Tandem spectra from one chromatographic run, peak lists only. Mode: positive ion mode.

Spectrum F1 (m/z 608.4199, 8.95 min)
strong (>30%): 608.4207
medium (5-30%): 255.2169 283.2504
weak (<5%): 606.4035

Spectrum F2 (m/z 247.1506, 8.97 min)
strong (>30%): 124.0588 148.0617
medium (5-30%): 107.0307 120.0532 125.0598 154.0472 165.0885 189.0954
weak (<5%): 98.0277

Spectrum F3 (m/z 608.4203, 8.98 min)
strong (>30%): 608.4187
medium (5-30%): 255.2159 283.2479
weak (<5%): 123.0163 355.0595 605.3872

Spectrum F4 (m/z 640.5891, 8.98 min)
strong (>30%): 283.2497 311.2837
medium (5-30%): 255.2166 256.2207 284.2547 312.2876 640.5873
weak (<5%): 285.2558 310.2946 475.1736 523.4655 545.4466 637.1564

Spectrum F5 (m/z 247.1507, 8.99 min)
strong (>30%): 124.0590 148.0608
medium (5-30%): 70.0278 107.0317 120.0524 125.0629 154.0485 165.0903

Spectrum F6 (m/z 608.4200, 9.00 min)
strong (>30%): 608.4189
medium (5-30%): 283.2500
weak (<5%): 117.9269 255.2129 284.2474

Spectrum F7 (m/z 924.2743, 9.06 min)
strong (>30%): 299.0491 355.0605 356.0615 359.0179 371.0918 429.0828
medium (5-30%): 167.0341 223.0471 284.9969 300.0497 357.0606 372.0930 430.0872 445.1151

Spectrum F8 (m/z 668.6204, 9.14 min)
strong (>30%): 283.2508 311.2836
medium (5-30%): 284.2557 309.2693 312.2872 668.6157
weak (<5%): 310.2720 473.2886 665.3560 666.3704 666.6018

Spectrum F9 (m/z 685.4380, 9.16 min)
strong (>30%): 685.4372
weak (<5%): 167.0311 237.0952 239.0794 297.2747 311.2805 312.2851 682.2671 683.6296

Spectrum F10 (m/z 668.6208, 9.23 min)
strong (>30%): 283.2494 311.2829
medium (5-30%): 284.2526 309.2660 312.2852 668.6222
weak (<5%): 285.2535 665.2874 665.3837

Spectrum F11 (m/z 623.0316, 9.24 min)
strong (>30%): 477.9853 540.0043 558.0146 623.0320
medium (5-30%): 289.9297 331.9441 351.9506 393.9628 395.9560 413.9708 415.9656 455.9825 475.9893 541.0061

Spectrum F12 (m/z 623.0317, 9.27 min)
strong (>30%): 477.9855 540.0040 558.0139 623.0315
medium (5-30%): 289.9298 331.9420 351.9476 393.9633 413.9715 415.9663 455.9828 457.9781 475.9889 541.0071

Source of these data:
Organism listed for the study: Skin microbe isolates
Mass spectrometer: impact HD
Study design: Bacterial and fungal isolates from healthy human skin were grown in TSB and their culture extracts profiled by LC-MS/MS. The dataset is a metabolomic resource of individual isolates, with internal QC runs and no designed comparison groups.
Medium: TSB
Extract: SPE HLB, 100% MeOH elution
Material: culture extract of skin isolate
Setting: human skin isolate
Study: Human Skin Microbiome Isolates
